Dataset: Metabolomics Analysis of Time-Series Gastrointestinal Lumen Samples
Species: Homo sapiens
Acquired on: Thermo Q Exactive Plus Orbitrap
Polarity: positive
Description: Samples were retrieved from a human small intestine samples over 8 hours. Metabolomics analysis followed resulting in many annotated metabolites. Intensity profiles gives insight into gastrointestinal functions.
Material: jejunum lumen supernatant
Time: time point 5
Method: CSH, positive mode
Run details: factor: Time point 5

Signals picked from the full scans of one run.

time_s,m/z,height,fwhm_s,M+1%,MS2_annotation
42,356.2808,3.1e6,2,22,CAR 13:1; C20H37NO4 [M+H]+
42,274.2752,8.2e5,3,18,
42,484.3651,1.7e6,2,30,C27H50NO6+
42,382.2966,1.1e6,2,22,C22H40NO4+
44,341.2811,4.5e7,2,21,CUDA (internal standard); C19H36N2O3 [M+H]+
44,428.3862,2.6e6,2,30,C24H50N3O3+
44,442.4018,2.0e6,2,26,
46,358.2966,5.6e6,2,23,CAR 13:0; C20H39NO4 [M+H]+
46,518.3262,5.2e6,1,32,LPC 18:3; C26H48NO7P [M+H]+
46,370.2966,2.9e6,2,-,CAR 14:1; C21H39NO4 [M+H]+
46,468.3103,2.3e6,1,24,LPC 14:0; C22H46NO7P [M+H]+
46,230.2488,1.7e6,2,13,
46,332.2808,1.5e6,2,-,
46,412.3073,1.1e6,2,-,
46,191.1801,9.9e5,2,-,
46,492.3103,9.5e5,2,-,
46,376.3071,9.3e5,1,-,
46,597.3059,8.6e5,2,-,
47,130.1596,1.4e6,7,-,C8H20N+
50,141.0009,3.5e6,11,-,
56,518.3262,4.6e6,5,30,LPC 18:3; C26H48NO7P [M+H]+
56,141.0010,3.6e6,8,-,
56,468.3104,5.9e6,4,24,LPC 14:0; C22H46NO7P [M+H]+
56,130.1596,1.5e6,7,-,C8H20N+
57,186.0588,3.2e6,54,-,
61,141.0009,3.6e6,5,-,
62,494.3259,2.5e7,5,27,
62,568.3421,3.1e6,4,32,LPC 22:6; C30H50NO7P [M+H]+
63,516.3081,1.8e6,5,28,
64,308.2571,3.9e6,3,17,
64,422.3756,1.0e6,5,30,C25H48N3O2+
64,286.2751,1.2e7,4,18,
64,268.2646,6.1e6,4,19,C17H34NO+
65,544.3419,8.7e6,4,32,LPC 20:4; C28H50NO7P [M+H]+
65,696.4190,7.9e5,4,37,
66,520.3418,2.0e7,4,28,LPC 18:2; C26H50NO7P [M+H]+
66,542.3239,1.4e6,3,24,C26H50NO7P [M+Na]+
68,358.2026,9.3e5,3,23,C21H28NO4+
70,482.3260,7.2e6,4,25,
71,130.1595,1.6e6,11,-,C8H20N+
72,520.3418,1.0e8,3,29,LPC 18:2; C26H50NO7P [M+H]+
72,542.3238,1.2e7,3,28,C26H50NO7P [M+Na]+
72,141.0009,3.7e6,9,-,
72,130.0829,1.1e6,3,-,
72,1061.6592,1.1e6,2,54,C52H100N2NaO14P2+
72,558.2975,7.7e5,3,24,
73,478.2947,6.3e6,4,24,LPE 18:2; C23H44NO7P [M+H]+
75,130.1596,1.7e6,4,-,C8H20N+
75,292.2858,1.7e6,3,15,
75,269.2099,9.0e5,3,17,
76,247.2278,3.1e6,3,16,C14H31O3+
76,264.2545,1.5e6,3,17,C14H34NO3+
77,546.3576,2.2e6,4,32,C28H53NO7P+
77,508.3418,1.9e6,4,29,
78,466.2947,6.6e6,4,25,LPE 17:1; C22H44NO7P [M+H]+
81,356.2809,1.2e6,3,21,C20H38NO4+
81,400.3073,1.1e6,4,25,
85,141.0009,4.0e6,15,-,
86,765.9907,2.4e6,5,-,
86,1015.6650,2.2e6,5,-,
86,1010.6508,1.0e6,3,113,
86,1258.3171,9.0e5,2,89,
86,496.3414,1.3e9,4,27,
86,991.6765,3.7e7,3,56,C48H101N2O14P2+
86,124.0828,1.4e7,4,-,
86,124.0857,9.8e6,4,-,
86,496.5424,4.1e6,3,25,
86,124.3335,3.7e6,3,-,
86,124.3364,2.4e6,3,-,
86,1014.1598,2.1e6,4,-,
86,1508.9917,2.1e6,3,81,
86,1261.3233,1.4e6,3,121,
86,762.9819,1.4e6,3,71,
86,184.0739,1.2e6,3,-,C5H15NO4P+
86,499.4074,1.2e6,3,-,
86,493.3037,1.1e6,3,-,
86,515.3137,1.1e6,4,85,
87,496.1269,1.8e6,3,31,
87,478.3310,1.3e6,3,-,
87,304.1766,9.4e5,2,-,
87,297.2436,9.1e5,3,-,
88,518.3234,3.0e7,6,26,
88,522.3570,2.1e7,3,30,LPC 18:1; C26H52NO7P [M+H]+
88,1013.6586,1.3e7,5,53,C48H100N2NaO14P2+
88,766.4925,2.0e6,5,-,
88,1017.6913,1.2e6,2,59,
88,766.9939,8.5e5,5,-,
88,454.2944,7.3e6,4,25,LPE 16:0; C21H44NO7P [M+H]+
88,544.3398,8.6e5,2,-,
89,586.3116,1.2e6,4,29,
89,534.2977,1.1e6,4,30,
89,130.1595,1.9e6,6,-,C8H20N+
95,560.3129,7.8e5,3,25,
96,522.3573,1.3e8,4,28,LPC 18:1; C26H52NO7P [M+H]+
96,1065.6905,1.8e6,3,65,
96,130.5867,1.4e6,4,-,
96,130.5899,9.4e5,3,-,
96,544.3393,1.4e7,3,28,LPC 18:1; C26H52NO7P [M+Na]+
96,612.3269,1.0e6,4,26,
97,130.1595,1.9e6,6,-,C8H20N+
